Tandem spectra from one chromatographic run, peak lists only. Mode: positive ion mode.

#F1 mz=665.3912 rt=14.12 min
strong (>30%): 315.1960
medium (5-30%): 333.2066 316.1997 219.1391 287.2011 175.1492 334.2102
weak (<5%): 288.2045 317.2056 220.1414

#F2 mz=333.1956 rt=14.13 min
strong (>30%): 173.1331 133.1016 131.0868 219.1380 119.0859 147.1169 95.0852 145.1028 287.2029 175.1472 105.0705 187.1500
medium (5-30%): 107.0847 117.0692 213.1617 159.1195 177.0930 109.1032 201.1267 288.2083 174.1358 269.1883

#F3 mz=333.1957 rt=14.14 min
strong (>30%): 173.1328 133.1019 131.0863 287.2032 219.1387 119.0854 145.1005 175.1476 187.1476 147.1182 105.0702 117.0697
medium (5-30%): 95.0863 159.1168 174.1346 163.0736 177.0892 109.1006 241.1985 213.1663 107.0878 123.0783

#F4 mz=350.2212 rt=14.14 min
strong (>30%): 287.2021 219.1428 173.1334 133.1037 175.1496 131.0842 145.1022
medium (5-30%): 288.2059 187.1477 95.0852 213.1625 159.1150 105.0700 191.1061 119.0859 241.1972 315.2000 117.0694 134.1033 220.1445 174.1419 107.0864

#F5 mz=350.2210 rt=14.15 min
strong (>30%): 219.1365 287.2029 175.1489 173.1352 133.1028
medium (5-30%): 315.1963 288.1994 131.0850 213.1663 159.1169 241.1916 163.0768 145.1002 147.1183 109.1009 220.1436 141.0936 119.0881 105.0702 187.1485 176.1503 269.1953

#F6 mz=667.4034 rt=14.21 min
strong (>30%): 315.1964 316.1992
medium (5-30%): 317.2103 333.2063 219.1395 287.2009 334.2114 289.2180 175.1477 335.2193 318.2141
weak (<5%): 220.1430 288.2052 176.1531 269.1885 290.2194 336.2274 133.1029 271.2073

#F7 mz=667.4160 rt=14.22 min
strong (>30%): 315.1965 317.2106 316.1997
medium (5-30%): 333.2065 289.2155 219.1381 287.2007 318.2169 335.2235 334.2102 175.1488
weak (<5%): 220.1417 288.2022 336.2213 290.2204 271.2030 133.0992 319.2179 176.1504 299.2046 173.1325 213.1632

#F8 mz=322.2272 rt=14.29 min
strong (>30%): 259.2059 133.1033 241.1939 113.0962 260.2066
medium (5-30%): 145.1033 159.1168 201.1672 105.0708 109.1020 147.1152 95.0855 81.0662 85.0644 131.0872 287.1933 119.0859 202.1660 242.2014 185.1320 187.1463 173.1350

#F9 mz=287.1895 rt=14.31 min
strong (>30%): 133.1038 105.0714 119.0839 95.0839 147.1163
medium (5-30%): 145.1027 109.1017 81.0719 91.0526 159.1180 107.0865 201.1621 134.1071 143.0885 161.1326 93.0708 185.1350 69.0712 171.1182 173.1351 113.0959 121.1023

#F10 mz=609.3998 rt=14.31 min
strong (>30%): 287.2001 259.2023
medium (5-30%): 288.2034 260.2064 305.2100 241.1959 201.1550
weak (<5%): 145.1046 306.2052 133.1019 159.1179 113.0975 123.1180 147.1161 261.2204 289.2467 187.0341 275.2239 273.2620 242.1989

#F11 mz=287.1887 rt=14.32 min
strong (>30%): 133.1022 105.0700 119.0853 147.1177 145.1031 91.0565
medium (5-30%): 95.0854 201.1625 107.0877 67.0532 131.0843 159.1173 81.0707 93.0708 97.1005 185.1291 109.0992 199.1434 173.1362 171.1238 123.1181 121.1043

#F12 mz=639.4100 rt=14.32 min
strong (>30%): 287.2009 317.2116 259.2066 289.2172
medium (5-30%): 335.2180 318.2154 288.2055 305.2099 145.1030 290.2187 260.2111 271.2019 241.1922 336.2311
weak (<5%): 306.2145 133.1007 315.1897 123.1225 242.1961 272.2182 201.1645 113.0950

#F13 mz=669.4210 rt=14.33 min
strong (>30%): 317.2121
medium (5-30%): 289.2174 318.2151 335.2223 290.2180
weak (<5%): 336.2242 271.2068 319.2171 133.1008 315.1960 287.2019 253.1954 347.2154

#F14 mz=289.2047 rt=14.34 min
strong (>30%): 133.1017 105.0708 119.0858 147.1182
medium (5-30%): 145.1022 95.0857 131.0855 91.0573 97.1006 109.1010 93.0713 159.1163 81.0697 107.0885 79.0547 69.0700 201.1647 161.1330 67.0563 173.1283 215.1829 148.1189

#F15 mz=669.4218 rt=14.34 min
strong (>30%): 317.2116 289.2159
medium (5-30%): 318.2148 335.2219 290.2207
weak (<5%): 271.2064 336.2268 319.2187 133.1000 315.1956 253.1951

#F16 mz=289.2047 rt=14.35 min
strong (>30%): 133.1022 105.0703 147.1172 119.0865
medium (5-30%): 145.1002 91.0550 95.0853 109.0999 131.0895 159.1183 107.0871 93.0706 97.1019 121.1013 69.0717 187.1465 106.0754 173.1332 161.1381 134.1065 81.0704 148.1199

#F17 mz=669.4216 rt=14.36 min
strong (>30%): 317.2117 289.2169
medium (5-30%): 318.2152 335.2227 290.2208
weak (<5%): 271.2071 336.2258 319.2157 133.1021

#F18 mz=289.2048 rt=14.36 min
strong (>30%): 133.1013 105.0709 147.1161 119.0859 91.0546
medium (5-30%): 145.1026 95.0868 97.1009 81.0689 159.1165 107.0854 93.0701 109.1025 79.0520 121.1005 131.0835 69.0692 161.1323 67.0571 134.1045 243.2085 148.1216

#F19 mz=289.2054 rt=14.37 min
strong (>30%): 133.1025 105.0700 147.1178 119.0867 145.1026 91.0551 95.0861
medium (5-30%): 97.1016 81.0698 107.0859 69.0702 131.0862 159.1175 109.1009 161.1346 93.0701 121.1012 134.1066 67.0533 215.1786 148.1201 187.1520

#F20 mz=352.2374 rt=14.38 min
strong (>30%): 289.2174 133.1019
medium (5-30%): 290.2209 147.1166 145.1027 271.2045 119.0877 97.1029 105.0704 253.1972 159.1168 317.2076 95.0866 131.0875 161.1319
weak (<5%): 107.0849 299.2018 134.1080 139.1103 243.2092 173.1329 229.1637

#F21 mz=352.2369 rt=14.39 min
strong (>30%): 289.2151 133.1015
medium (5-30%): 145.1024 147.1173 271.2057 290.2195 119.0886 105.0705 143.1089 125.0971 159.1178 134.1046 207.1397 243.2087 229.1526 173.1317 317.2168 253.1979 97.1025
weak (<5%): 215.1736 131.0853 175.1454

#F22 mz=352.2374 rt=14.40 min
strong (>30%): 289.2168 133.1010
medium (5-30%): 290.2204 145.1002 147.1174 119.0848 271.2107 97.1015 105.0713 317.2189 143.1063 134.1086 95.0844 253.1953 109.1019 243.2097
weak (<5%): 139.1110 161.1327 187.1481 215.1812 131.0835 209.1611

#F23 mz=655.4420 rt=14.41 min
strong (>30%): 317.2132 289.2179
medium (5-30%): 303.2301 318.2157 219.1382 335.2241 290.2197 619.4351 271.2062 275.2485 336.2264 304.2360 321.2453 301.2325
weak (<5%): 220.1499 297.1897 127.1114 591.4238 177.0904 173.1284 494.3085 475.2112

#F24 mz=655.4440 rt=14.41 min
strong (>30%): 317.2120 289.2153 303.2332
medium (5-30%): 318.2209 335.2196 219.1379 304.2296 290.2199 336.2262 275.2347 321.2435 271.2042
weak (<5%): 573.4102 319.2490 272.1996 173.1368 319.2030 290.2669 429.6708 149.1286 297.1763 315.1879

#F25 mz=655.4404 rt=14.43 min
strong (>30%): 317.2127 289.2178 303.2291 335.2234 318.2148
medium (5-30%): 219.1379 304.2351 290.2108 321.2381 275.2368 220.1334 319.2067 147.1137 271.2068 305.2087
weak (<5%): 291.2163 173.1543 301.2040 299.1945 335.3257 281.1725 291.1708

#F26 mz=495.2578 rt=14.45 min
strong (>30%): 177.0561
medium (5-30%): 178.0577 195.0672 127.1139 149.0751
weak (<5%): 199.1382 105.0718 109.1022 147.0832 255.2123

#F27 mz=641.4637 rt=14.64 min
strong (>30%): 303.2325 275.2367
medium (5-30%): 304.2348 321.2437 257.2274 127.1114
weak (<5%): 276.2395 322.2523 285.2183 305.2361 605.4528 247.1727 286.2253 133.0970 219.1398 277.2482 322.3564 233.1441 606.4521 119.0868 203.1774 145.0974

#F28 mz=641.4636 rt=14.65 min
strong (>30%): 303.2324
medium (5-30%): 275.2366 304.2377 321.2439 257.2268 276.2433 127.1135 285.2215
weak (<5%): 322.2509 305.2411 605.4595 175.1501 85.0638 258.2334 587.4453 145.1007 247.1709 147.1155 286.2249 606.4640 203.1801 133.1025

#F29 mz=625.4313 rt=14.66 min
strong (>30%): 287.2019 259.2063
medium (5-30%): 305.2112 288.2028 303.2337 257.2260 306.2141 241.1973 322.2372 260.2089 127.1106
weak (<5%): 275.2354 304.2309 187.1476 561.4420 323.2343 321.2449 105.0735 589.4447 147.0685 88.8822 109.1018

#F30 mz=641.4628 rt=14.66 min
strong (>30%): 303.2328
medium (5-30%): 275.2372 304.2365 321.2432 276.2418 257.2282 127.1125
weak (<5%): 322.2479 285.2230 305.2390 605.4561 133.1002 145.1030 247.1698 587.4495 109.1011 175.1493 233.1521 606.4727 85.0652

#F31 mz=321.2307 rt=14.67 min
strong (>30%): 109.1017 133.1019 127.1124 119.0860 147.1170 145.1037 81.0705 187.1481 131.0868 257.2274 107.0854 159.1162 95.0859 201.1636 175.1479 259.2071 69.0695
medium (5-30%): 121.1015 91.0543 275.2352 241.1969 105.0718

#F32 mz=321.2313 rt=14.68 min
strong (>30%): 109.1024 133.1018 127.1125 119.0852 187.1499 145.1004 95.0864 81.0710 131.0851 159.1165 147.1187 201.1633 257.2296 85.0643 105.0707 69.0701 107.0850 275.2393 259.2052 93.0708 175.1494 173.1339

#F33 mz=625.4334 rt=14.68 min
strong (>30%): 287.2000 259.2086 305.2182
medium (5-30%): 288.2031 303.2341 260.2094 257.2238 322.2478 306.2213 241.1928
weak (<5%): 275.2435 145.0997 258.2218 561.4092 304.2299 276.2362 321.2486 109.1012 455.2855 589.4119 113.1042 590.4094

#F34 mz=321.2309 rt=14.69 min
strong (>30%): 109.1023 127.1135 133.1023 119.0863 145.1013 147.1166 257.2276 187.1490 81.0701 95.0857 201.1649 69.0700 275.2359 107.0854 131.0871 173.1324
medium (5-30%): 159.1180 121.1037 175.1483 135.1168 85.0642 105.0705

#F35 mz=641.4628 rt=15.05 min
strong (>30%): 303.2319
medium (5-30%): 275.2384 321.2431 304.2366
weak (<5%): 276.2390 322.2511 257.2298 605.4493 285.2201 305.2364 133.1010 145.1010 587.4512 203.1794 606.4518 175.1470 219.1378

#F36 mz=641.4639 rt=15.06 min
strong (>30%): 303.2326
medium (5-30%): 275.2372 304.2364 321.2438 257.2278
weak (<5%): 276.2408 322.2471 605.4544 305.2400 285.2217 247.1658 145.1008 587.4455 606.4559 203.1818 133.1025

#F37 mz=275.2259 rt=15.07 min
strong (>30%): 133.1016 105.0714 119.0860 81.0695 147.1176 95.0860 145.1019 131.0851 159.1185 91.0534
medium (5-30%): 121.1014 107.0848 69.0693 135.1175 93.0716 85.0654 109.1011 67.0549 134.1043 201.1667 149.1323 187.1473

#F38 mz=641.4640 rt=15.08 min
strong (>30%): 303.2331
medium (5-30%): 275.2384 304.2361 321.2429 322.2476
weak (<5%): 276.2416 257.2278 605.4570 285.2221 305.2408 145.1026 247.1709

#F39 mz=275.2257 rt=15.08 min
strong (>30%): 133.1021 105.0711 147.1167 119.0867 91.0531 95.0862 145.1026 81.0707
medium (5-30%): 93.0709 69.0696 131.0861 159.1163 107.0872 161.1331 109.1030 121.1023 67.0555 173.1325 85.0635 79.0548 134.1061 135.1191

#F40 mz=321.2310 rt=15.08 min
strong (>30%): 133.1017 145.1016 147.1172 275.2372 119.0862
medium (5-30%): 131.0860 105.0703 257.2280 159.1163 95.0855 81.0705 107.0855 201.1651 173.1327 121.1012 187.1497 69.0694 175.1486 134.1046 109.1008 149.1317 161.1314

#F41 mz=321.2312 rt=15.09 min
strong (>30%): 133.1014 145.1011 147.1178 119.0862 275.2379
medium (5-30%): 105.0709 131.0861 257.2256 95.0850 159.1170 173.1330 201.1621 121.1021 107.0865 81.0698 69.0706 187.1490 175.1499 109.1021 134.1051 93.0707 149.1331

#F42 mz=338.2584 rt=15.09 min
strong (>30%): 275.2359 133.1023 145.1023 257.2268 119.0863 303.2293 276.2378
medium (5-30%): 147.1161 159.1166 201.1674 95.0855 173.1325 187.1488 83.0867 105.0709 285.2237 81.0683 107.0849 149.1339 85.0678 191.1026 123.1153

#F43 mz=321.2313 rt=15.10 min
strong (>30%): 133.1014 145.1017 147.1171 275.2374 119.0858
medium (5-30%): 131.0860 105.0699 257.2265 159.1180 95.0866 173.1319 201.1652 69.0695 107.0858 134.1044 121.1015 175.1508 187.1503 161.1332 149.1325 81.0703 109.1014

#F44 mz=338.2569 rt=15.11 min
strong (>30%): 275.2376 133.1024 119.0858 145.1007
medium (5-30%): 257.2281 147.1171 105.0719 159.1190 131.0883 303.2382 173.1340 85.0652 276.2404 285.2178 201.1649 81.0701 187.1475 121.1038 95.0892 69.0689 175.1497 107.0834

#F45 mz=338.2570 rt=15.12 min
strong (>30%): 275.2394 133.1012 145.1010 119.0859
medium (5-30%): 257.2266 105.0684 147.1196 159.1168 187.1483 131.0850 95.0855 173.1329 276.2458 303.2371 163.1485 109.1013 85.0637 149.1323 175.1588 107.0889 285.2247 81.0707

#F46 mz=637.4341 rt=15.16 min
strong (>30%): 303.2319
medium (5-30%): 275.2368 321.2417 301.2125 299.2010
weak (<5%): 304.2387 257.2268 283.2064 319.2309 605.4575 219.1360 175.1443 284.2068 300.2028 145.1010 271.2016 322.2574 303.3628 285.2236 276.2485 302.2154 253.1867

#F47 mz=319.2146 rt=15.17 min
strong (>30%): 133.1022 119.0862 145.1022 275.2373 105.0697 147.1180
medium (5-30%): 159.1185 173.1319 257.2263 131.0874 95.0855 107.0863 201.1636 69.0708 81.0706 187.1498 175.1477 93.0709 161.1339 121.1024 85.0660 149.1348

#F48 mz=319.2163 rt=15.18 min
strong (>30%): 133.1016 119.0861 145.1019 105.0708 275.2381 147.1183
medium (5-30%): 159.1175 131.0865 257.2278 95.0855 107.0853 201.1652 173.1345 109.1005 69.0710 81.0696 175.1478 161.1310 187.1463 149.1339 93.0704 121.1037

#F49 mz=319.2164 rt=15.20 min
strong (>30%): 133.1025 119.0862 145.1018 275.2368 105.0721 159.1177 147.1176
medium (5-30%): 257.2300 131.0860 69.0700 95.0857 107.0848 173.1351 201.1680 93.0699 81.0688 187.1482 120.0894 175.1471 121.1026 109.1031 149.1332

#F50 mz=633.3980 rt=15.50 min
strong (>30%): 299.2025 317.2125
medium (5-30%): 175.1487 300.2052 271.2036 253.1928 318.2162
weak (<5%): 176.1527 243.2073 272.2078 219.1403 301.2077 213.1682 81.0688 254.1961 133.1017 145.0978 97.0661 131.0852 119.0833 189.0840 157.1008

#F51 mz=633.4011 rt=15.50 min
strong (>30%): 299.2008 317.2126
medium (5-30%): 175.1488 300.2050 271.2067 318.2165 253.1965
weak (<5%): 243.2126 219.1419 272.2079 213.1630 176.1513 97.0648 133.0997 301.2070 173.1344 319.2081 254.1990 145.1015 95.0876 187.1476 159.1175

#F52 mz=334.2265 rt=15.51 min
strong (>30%): 175.1491 145.1002 271.2037 133.1035 253.1958 187.1479 119.0846 131.0878
medium (5-30%): 173.1357 109.1011 105.0751 95.0892 213.1668 161.1292 107.0850 81.0708 147.1169 159.1157 197.1328 214.1659 147.0783 254.1965

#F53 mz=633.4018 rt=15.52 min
strong (>30%): 299.2018 317.2123
medium (5-30%): 175.1492 300.2047 271.2063 253.1971 318.2152
weak (<5%): 243.2099 272.2092 219.1394 176.1510 213.1656 145.1030 133.1027 301.2050 97.0638 173.1341 254.1978 161.1311 159.1195 147.1152 187.1469

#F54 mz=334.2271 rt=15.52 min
strong (>30%): 175.1485 271.2034 253.1963 145.1023 119.0891 187.1484 173.1321
medium (5-30%): 105.0692 133.1022 131.0868 159.1182 299.2025 213.1652 197.1389 109.1017 81.0699 147.1193 107.0876 176.1520 97.0990 123.1226 201.1630

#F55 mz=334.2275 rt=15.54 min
strong (>30%): 175.1483 119.0863 271.2051 253.1950 133.1001 145.1013 173.1311 131.0860
medium (5-30%): 105.0694 187.1474 197.1324 71.0491 201.1657 95.0859 147.1181 243.2120 81.0708 159.1213 107.0871 213.1628 272.2071 211.1417

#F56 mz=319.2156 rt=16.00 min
strong (>30%): 121.0662
medium (5-30%): 122.0686 147.0827 161.0926 119.0856 85.0690 93.0703 105.0747 161.1402
weak (<5%): 243.0930 133.1005 133.0661 113.1050 145.0717

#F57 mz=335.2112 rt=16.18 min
strong (>30%): 119.0863 289.2171 131.0862 133.1017
medium (5-30%): 97.1028 239.1811 201.1655 275.1993 257.1919 173.1354 290.2160 91.0544 145.1052 95.0855 105.0690 139.1127 161.1314 276.2061 81.0681 258.1896 147.1186 187.1453

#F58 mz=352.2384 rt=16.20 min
strong (>30%): 289.2185 131.0858 119.0877 239.1827 275.1994
medium (5-30%): 257.1867 133.1005 201.1628 290.2227 97.1022 229.1975 95.0852 139.1131 157.1206 69.0692 159.1202 125.0947 129.0849 258.1863 276.2060 145.1052 91.0548

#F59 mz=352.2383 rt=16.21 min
strong (>30%): 289.2175 290.2197 119.0876
medium (5-30%): 131.0851 275.1999 133.1001 257.1896 239.1792 97.1036 201.1693 145.1036 229.1904 173.1286 157.1236 159.1230 187.1469 125.0928 132.0858 139.1115 276.2137 147.1156 105.0712

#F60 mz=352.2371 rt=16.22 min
strong (>30%): 289.2185 119.0865 131.0861
medium (5-30%): 257.1902 133.1010 275.2097 239.1810 290.2251 229.1904 145.0994 201.1616 97.1046 159.1152 81.0694 229.1612 173.1342 125.0938 147.1151 183.1166 91.0522 171.1306 107.0895

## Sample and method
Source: Eremophila pungens
MS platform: micrOTOF-Q II
Sample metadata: material: leaf extract; setting: eremean; phylogenetic clade: h12
Title: Plant tribe Myoporeae: 291 species and subspecies
